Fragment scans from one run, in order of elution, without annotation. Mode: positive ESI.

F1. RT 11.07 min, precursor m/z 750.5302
709.378:100 711.379:61 710.382:50 712.380:21 713.387:5 226.951:5 693.348:5

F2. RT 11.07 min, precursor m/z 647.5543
535.332:100 362.925:54 536.323:42 645.491:32 423.194:30 235.126:26 349.279:24 538.336:24 479.244:23 158.966:22 311.072:22 537.159:22 578.410:22 519.312:21 131.864:21 243.932:21 254.275:21 463.299:21 603.367:21 294.930:20 311.012:20 424.196:20 253.074:19 378.982:19 154.018:19 303.151:19 312.868:19 352.900:19 376.279:19 447.901:19 507.318:18 580.902:18 614.406:18 282.329:18 311.296:18 388.859:18

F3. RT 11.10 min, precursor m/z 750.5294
709.377:100 711.378:61 710.382:42 712.378:22 695.347:5 693.346:5 713.387:4 226.949:3

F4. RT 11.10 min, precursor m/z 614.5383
502.310:100 503.311:61 390.189:43 320.871:33 446.250:33 391.183:29 611.417:28 559.382:24 567.435:22 532.290:22 298.267:22 372.172:22 334.134:20 335.227:20 226.949:18 379.905:18 571.829:18 582.400:18 156.065:18 334.171:18 425.770:18 158.963:17 426.665:17 494.314:17 558.367:17 612.422:17 603.909:16 550.268:15 612.929:15 288.225:15 443.799:15 599.423:15 612.467:15 612.651:15 273.142:15 308.899:15

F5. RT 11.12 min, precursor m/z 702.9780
430.912:100 226.950:100 700.477:96 498.902:49 158.964:37 528.334:23 362.925:21 640.450:20 320.141:14 699.357:14 566.883:13 669.956:12 376.169:12 90.970:11 499.905:11 302.180:10 473.313:10 161.025:10 460.305:10 138.062:10 361.150:10 159.968:9 233.114:9 246.142:9 294.941:9 319.124:9 275.124:9 247.132:8 397.356:8 207.096:8 275.147:8 332.141:8 302.131:8 330.862:8 557.248:8 645.419:8

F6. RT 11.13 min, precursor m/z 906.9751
226.950:100 362.926:36 634.875:19 566.893:16 430.912:13 838.842:13 903.418:13 702.844:12 771.842:11 226.846:10 621.160:10 859.261:9 677.219:9 158.963:9 437.185:9 770.846:8 400.237:8 523.230:8 612.398:8 903.579:8 519.379:8 902.644:8 279.079:8 325.081:8 438.338:8 567.788:8 674.772:8 703.856:8 704.888:8 903.621:8 294.941:7 904.421:7 904.490:7 526.710:7 226.807:7 295.943:7

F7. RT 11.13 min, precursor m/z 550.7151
497.277:100 498.279:21 464.522:14 254.276:13 548.583:10 492.554:10 465.522:9 548.329:9 227.209:9 299.356:8 508.544:8 206.815:8 548.843:7 442.297:7 488.254:7 298.347:7 414.999:7 476.236:7 362.931:7 499.286:7 548.479:7 134.037:6 207.130:6 219.064:6 497.213:6 451.329:6 226.948:6 493.549:6 511.331:6 143.079:6 481.366:6 497.378:6

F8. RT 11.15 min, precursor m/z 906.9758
226.950:100 362.929:46 770.859:26 430.910:24 634.876:21 702.866:18 498.902:15 243.943:15 296.993:11 903.428:11 200.962:11 838.827:11 221.080:10 363.939:10 903.599:10 175.080:9 764.188:9 379.907:9 381.402:9 158.966:8 469.331:8 701.507:8 294.949:8 597.319:8 702.482:8 382.199:8 430.846:8 226.885:8 446.884:8 279.083:8 440.955:8 481.555:8 508.335:8 289.113:8 325.211:8 391.237:8

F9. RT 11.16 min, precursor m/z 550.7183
497.278:100 498.282:24 441.212:17 548.336:11 442.218:10 227.128:5 439.289:5 226.950:5 363.174:5 296.256:5 262.178:4 298.345:4 363.144:4 211.093:4 341.194:4 476.367:4 223.002:4 240.273:4 158.966:4 385.148:4 420.242:4 547.406:4 294.938:4 346.794:4 475.304:4 447.920:4 439.152:4 533.363:4 547.320:4 305.135:3 516.290:3 301.299:3 501.332:3 508.595:3 496.997:3 270.238:3

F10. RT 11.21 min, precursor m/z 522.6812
520.582:100 519.370:87 226.952:67 520.369:53 388.852:45 184.889:39 270.276:37 271.317:34 403.079:27 174.147:23 270.319:23 519.802:22 241.039:21 324.090:21 408.761:20 518.351:20 518.387:20 330.857:20 363.673:20 464.559:20 306.291:20 456.843:20 335.047:19 485.004:19 446.137:19 512.184:19 519.131:19 520.655:18

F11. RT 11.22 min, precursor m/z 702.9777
226.950:100 430.916:92 158.962:32 498.905:21 700.476:18 362.925:17 274.142:13 294.929:12 431.916:10 363.936:10 247.168:9 206.974:9 249.115:9 499.919:9 147.119:8 588.370:8 230.945:8 227.950:8 298.862:8 245.117:8 263.832:8 336.798:7 379.241:7 289.127:7 304.146:7 348.086:7 403.287:7 449.439:7 669.963:7 322.146:7 353.666:7 345.166:7 663.404:7 701.314:7 283.255:7 294.864:7

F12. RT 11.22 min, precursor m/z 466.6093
464.514:100 464.451:76 453.464:67 228.959:64 158.963:61 277.882:61 242.283:60 400.187:60 464.876:59 215.261:57 350.257:56 184.875:53 226.956:51 293.164:51 464.376:51

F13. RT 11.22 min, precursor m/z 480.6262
254.287:100 438.694:80 226.949:71 447.057:68 242.290:65 256.296:65 477.486:65 172.109:63 442.286:63 476.246:63 107.967:61 382.418:60 153.164:59 413.320:55 444.797:55 477.438:55 184.889:53 441.876:53 477.394:52 243.297:49 411.130:49 369.013:48 106.959:47 433.114:47 464.520:47

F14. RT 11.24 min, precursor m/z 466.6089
158.959:100 184.889:100 114.987:96 242.934:90 299.051:90 464.509:90 242.275:88 226.946:81 396.834:79 148.886:73 425.395:71 257.055:69 292.292:69 352.798:67

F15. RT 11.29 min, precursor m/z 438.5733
371.153:100 242.285:98 191.049:84 302.987:81 337.097:75 302.810:72 369.207:67 390.657:67 399.263:67 404.426:66 369.142:64 436.319:63 185.078:61 95.084:60 371.970:60 215.249:58 214.248:57 253.870:54 254.867:54 389.906:54 231.068:52

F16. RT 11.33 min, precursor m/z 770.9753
226.949:100 430.910:48 498.898:44 566.892:38 158.963:36 362.928:34 294.934:20 634.870:18 767.504:13 277.175:11 567.907:11 196.183:10 225.105:10 265.966:10 702.855:10 363.926:9 326.994:9 345.220:9 445.304:9 181.101:9 227.950:9 636.884:9 606.753:8 705.556:8 481.315:8 495.383:8 517.434:8 768.563:8 498.773:8 500.896:8 519.339:8 242.943:8 341.169:8 729.765:8 767.641:8 351.244:7

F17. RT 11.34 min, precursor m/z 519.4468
298.271:100 270.240:86 517.363:67 270.309:56 202.134:43 414.461:37 516.249:36 312.898:35 517.475:33 149.136:33 315.194:33 498.444:33 219.211:31 228.230:30 249.928:30 265.135:30 270.285:29 334.883:29 182.889:29 408.092:29 430.904:28 256.260:27 519.447:27 216.913:25 382.292:25 448.274:25 516.552:25 107.963:25 291.191:25 292.071:25 375.837:25 302.862:24 437.044:23

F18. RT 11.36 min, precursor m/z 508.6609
469.330:100 270.314:74 397.230:63 284.293:60 489.796:54 226.948:53 470.329:47 450.500:38 453.786:37 382.361:36 256.265:34 506.572:34 332.072:33 140.142:32 444.799:32 506.531:31 329.163:31 242.291:30 289.789:30 442.866:30 377.076:29 471.812:29 240.260:28 505.424:28 256.301:27 287.831:27 335.946:27 343.122:27 437.222:27 449.187:27

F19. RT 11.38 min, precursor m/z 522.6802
520.430:100 298.273:40 270.240:38 299.273:11 270.316:10 271.245:8 184.884:6 520.575:5 388.843:5 300.268:4 320.860:4 520.326:4 226.946:4 158.962:4

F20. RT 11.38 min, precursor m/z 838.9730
226.950:100 566.884:30 158.961:23 702.859:22 430.909:21 634.867:16 294.938:10 770.833:8 362.920:7 263.113:7 362.976:7 390.844:7 301.087:7 390.203:7 666.529:7 175.034:6 527.229:6 432.192:6 132.984:6 563.376:6 619.360:6 738.259:6 372.137:6 423.285:6 476.778:6 487.234:6 572.391:6 698.976:6 719.872:6 297.067:6 772.854:6 353.915:5 731.612:5 764.542:5 405.205:5 487.326:5

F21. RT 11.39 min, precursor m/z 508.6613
505.380:100 284.281:78 505.331:76 469.355:75 310.914:74 285.295:71 379.808:69 476.248:68 401.775:66 285.341:65 505.483:65 506.540:65 226.949:62 257.267:60 268.287:60 158.963:59 467.416:59 471.785:59 121.098:56 285.105:56 307.233:56 372.166:56 507.141:56 299.287:54 439.151:54 274.272:53 469.790:53 498.891:51 501.687:51 506.906:51 256.261:50 470.340:40

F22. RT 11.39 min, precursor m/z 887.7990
226.947:100 158.963:51 775.521:50 884.624:40 885.638:36 222.998:23 364.168:23 418.191:21 530.552:21 311.132:19 522.606:19 578.521:19 824.600:18 228.942:18 469.337:18 721.875:18 820.644:18 184.888:17 515.401:17 648.855:17 284.904:17 409.109:17 146.113:17 346.159:17 346.188:17 572.758:17 885.762:17 427.291:16 824.973:16 339.134:16 646.399:16 773.471:16 808.768:16 526.220:15 789.858:15 355.132:15

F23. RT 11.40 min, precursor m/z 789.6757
279.086:100 226.949:78 729.521:48 505.263:41 730.534:39 430.918:38 233.076:33 251.089:31 362.923:30 234.094:27 677.413:25 787.545:24 189.125:24 261.077:23 353.159:23 786.585:23 146.108:23 680.767:23 161.085:22 583.867:22 415.299:22 501.313:22 520.435:22 565.292:22 214.123:21 227.959:21 353.088:20 456.829:20 617.398:20 149.058:20 235.088:20 307.162:20 375.185:20 437.210:20 728.539:20 786.686:20

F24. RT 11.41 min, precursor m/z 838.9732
226.949:100 702.862:43 566.888:27 362.922:25 430.908:18 634.874:18 158.962:10 431.926:10 703.874:9 363.922:8 382.229:8 590.479:7 804.299:7 795.507:7 273.190:7 507.414:7 567.904:7 704.839:6 805.587:6 60.898:6 391.227:6 540.867:6 583.699:6 675.486:6 730.823:6 771.244:6 175.077:6 303.132:6 836.712:6 207.099:6 243.939:6 459.957:6 167.029:6 294.938:6 357.150:6 794.761:6

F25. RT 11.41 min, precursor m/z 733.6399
430.911:100 226.950:98 362.925:28 498.894:26 158.966:24 494.603:17 565.353:16 731.499:16 651.912:15 360.687:14 431.912:14 381.179:13 294.943:13 510.274:13 314.279:12 432.920:12 492.313:12 185.885:12 252.878:12 663.549:12 156.984:12 359.056:12 516.325:12 520.276:12 524.574:12 602.421:12 216.913:11 474.782:11 367.892:11 524.820:11 555.277:11 601.469:11 666.793:11 536.875:11 649.729:11 675.527:11

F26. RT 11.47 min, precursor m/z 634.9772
226.949:100 633.431:89 430.913:64 158.962:58 521.309:37 362.924:36 523.329:22 631.427:22 522.322:18 498.902:16 409.178:15 566.884:14 74.980:12 464.510:11 597.502:11 74.959:11 159.973:11 282.863:11 433.291:11 492.190:10 312.293:10 354.047:10 447.903:10 168.070:10 227.950:10 349.237:10 466.520:10 601.401:10 431.913:10 521.139:9 605.400:9 632.439:9 408.393:9 537.596:9 533.409:9 631.519:9

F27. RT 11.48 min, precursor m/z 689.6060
226.950:100 687.450:58 687.542:53 686.433:50 659.645:39 467.100:31 515.923:30 227.954:28 621.467:28 297.116:24 293.201:24 577.349:24 519.360:23 158.976:23 268.960:23 339.384:23 498.915:23 686.153:23 658.827:22 303.122:21 391.302:21 369.249:21 448.278:21 362.928:20 444.787:20 619.528:20 310.214:20 441.921:20 483.360:20 685.225:20 686.554:20 216.928:19 236.157:19 241.141:19 366.897:19 464.300:19

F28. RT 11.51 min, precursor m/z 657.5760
226.950:100 184.889:93 655.605:77 130.104:66 655.482:64 218.918:63 639.645:58 346.210:57 391.196:54 119.049:53 618.145:53 262.188:52 564.608:52 320.951:51 419.908:51 424.898:50 591.453:50 352.902:47 540.905:47 456.856:46 654.376:46 655.889:44 158.964:43 581.467:43 609.870:43 252.873:42 372.204:42 476.407:41 362.921:39 398.851:39 388.851:38 531.337:38 320.863:30 524.820:30 613.514:27

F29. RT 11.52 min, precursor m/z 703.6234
226.949:100 430.911:89 362.925:42 158.963:38 591.382:28 498.903:20 566.894:19 701.504:19 499.911:15 479.256:14 363.930:13 592.383:12 635.458:12 669.949:12 431.913:11 699.990:10 401.218:10 432.919:9 307.158:9 636.450:8 500.897:8 701.567:8 639.603:8 294.940:8 686.251:8 367.145:7 694.477:7 173.865:7 200.857:7 227.949:7 295.112:7 701.954:7 200.942:7 228.952:7 480.273:7 590.900:7

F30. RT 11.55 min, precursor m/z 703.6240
591.496:100 226.994:99 430.999:87 158.994:44 362.999:29 701.641:24 498.995:23 294.996:22 592.505:18 90.996:18 566.990:16 479.349:15 461.336:15 635.005:15 432.008:13 228.015:13 603.510:12 671.600:12 660.929:12 393.334:11 592.624:11 700.628:11 269.241:11 507.442:10 392.368:10 147.147:10 266.017:10 439.354:10 597.401:10 434.391:9 159.995:9 361.227:9 494.656:9 522.410:9 701.565:9 699.110:9

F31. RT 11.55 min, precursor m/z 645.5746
226.993:100 159.135:52 391.375:52 530.635:52 463.387:50 578.584:48 453.424:47 462.976:47 244.186:45 309.268:45 347.358:45 183.099:44 626.249:44 207.177:43 258.200:42 276.219:42 284.346:42 193.117:42 177.140:41 531.644:41 642.546:41 286.195:40 309.942:40 442.958:40 642.657:40 391.257:39 199.151:38 524.436:38 576.255:38 611.533:38 236.133:37 352.979:37 543.624:37 643.533:37 644.025:37 387.271:36

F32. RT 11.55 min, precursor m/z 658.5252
430.296:100 362.996:52 433.293:44 432.298:44 520.528:43 432.009:38 393.962:37 184.921:36 272.760:36 409.238:35 431.295:34 656.604:34 320.936:33 248.999:32 252.919:32 249.200:30 461.363:30 218.969:30 230.977:30 602.559:30 263.185:29 457.915:29 540.989:29 226.997:28 288.219:28 352.959:28 248.221:28 655.644:28 225.134:27 592.926:27 232.975:26 372.249:26 497.462:26 257.044:26 656.674:26 322.921:25

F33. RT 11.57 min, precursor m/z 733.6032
431.000:100 362.997:79 226.995:78 673.600:69 279.140:63 730.664:55 207.140:47 731.675:45 158.994:40 261.121:38 674.599:36 561.453:31 235.141:28 567.008:27 562.450:25 433.014:24 622.520:23 161.004:22 635.001:22 281.146:21 498.999:19 623.518:18 205.133:16 495.671:15 563.455:14 218.134:14 219.105:14 297.161:14 424.372:13 621.478:13 267.235:13 388.928:13 437.282:12 698.614:12 202.090:12 257.014:12

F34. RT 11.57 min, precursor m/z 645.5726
643.699:100 226.996:99 363.001:99 497.292:75 643.551:75 189.139:69 252.215:68 253.227:67 175.983:65 391.105:65 506.473:64 577.214:64 206.159:62 294.260:62 333.276:62 579.258:62 642.061:62 337.267:61 643.620:61 163.061:60 330.962:60 511.858:58 158.998:57 371.239:57 609.167:57 303.294:56 320.926:54 363.271:54 513.868:54 556.507:54 249.155:51 305.259:51 352.902:51 358.277:51 440.668:51 444.948:51

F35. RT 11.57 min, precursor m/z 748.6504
709.522:100 710.521:58 158.995:41 226.993:39 688.651:38 711.524:35 330.220:26 745.722:23 464.350:18 747.008:17 712.528:16 228.132:16 500.026:15 746.717:14 576.492:14 363.123:13 128.059:12 90.962:12 324.279:12 452.425:12 472.427:12 577.499:12 139.128:12 155.099:12 246.197:11 688.827:11 165.101:11 228.240:11 424.356:11 521.331:11 703.020:11 447.993:11 695.525:11 724.694:11 200.126:11 208.165:11

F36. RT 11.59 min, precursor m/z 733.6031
226.951:100 279.087:74 430.915:74 731.537:72 673.466:68 561.336:46 362.923:40 730.522:39 158.964:39 261.078:33 297.097:30 207.098:29 353.163:29 235.097:29 195.105:26 621.369:24 217.086:23 674.459:22 298.101:21 243.064:20 215.071:18 227.956:18 294.932:17 317.170:17 498.897:17 675.513:17 233.079:17 449.217:17 562.340:17 623.377:16 618.399:16 581.550:15 284.114:14 619.392:14 394.167:14 702.870:14

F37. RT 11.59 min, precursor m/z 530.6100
226.949:100 158.964:26 313.332:17 172.081:16 162.996:16 362.932:14 294.934:13 483.462:13 145.026:12 274.208:12 381.306:12 290.194:12 425.285:12 227.946:12 282.275:12 399.359:12 156.146:11 184.888:11 527.553:11 244.796:11 430.901:8 528.557:8

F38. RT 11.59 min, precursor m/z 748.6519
709.384:100 226.948:30 710.381:29 688.514:25 228.084:22 711.383:20 746.853:18 746.586:18 745.567:15 745.847:14 158.959:14 430.921:13 340.216:12 576.389:11 744.822:10 330.169:10 166.165:10 605.437:10 415.845:10 689.517:10 310.913:9 312.218:9 211.053:9 712.346:9 200.127:9 711.263:9 183.067:9 192.063:9 309.112:9 330.227:9 554.397:9 284.312:8 365.124:8 388.855:8 398.338:8 442.284:8

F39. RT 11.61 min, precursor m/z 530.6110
226.951:100 158.964:13 362.922:9 227.958:9 313.324:9 225.097:8 410.488:8 515.883:8 461.000:7 527.555:7 162.998:7 398.360:7 431.512:6 433.043:6 311.931:6 466.567:6 528.279:6 498.902:6 354.812:5 330.849:5 499.490:5 503.867:5 204.151:5 294.944:5 319.164:5 117.002:5 420.834:5 527.430:5 157.849:5 228.960:5

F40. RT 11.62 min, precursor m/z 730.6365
673.463:100 674.466:70 279.085:59 226.949:49 430.908:44 686.446:43 675.474:42 297.090:41 621.354:40 280.090:39 698.993:37 561.336:35 618.399:35 592.795:34 728.497:34 524.831:32 562.354:31 251.090:30 332.219:27 233.076:26 498.899:25 617.396:25 728.734:24 158.967:24 320.866:23 161.101:22 191.077:22 217.092:22 566.889:22 215.069:21 475.309:21 243.067:21 307.148:21 244.067:20 262.079:20 616.387:20

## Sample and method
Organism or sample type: Cyanobacteria
Acquired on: maXis
Preparation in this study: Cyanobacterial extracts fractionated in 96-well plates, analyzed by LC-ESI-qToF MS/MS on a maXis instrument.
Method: LC-ESI-qToF MS/MS, maXis
Project: Cyanobacteria
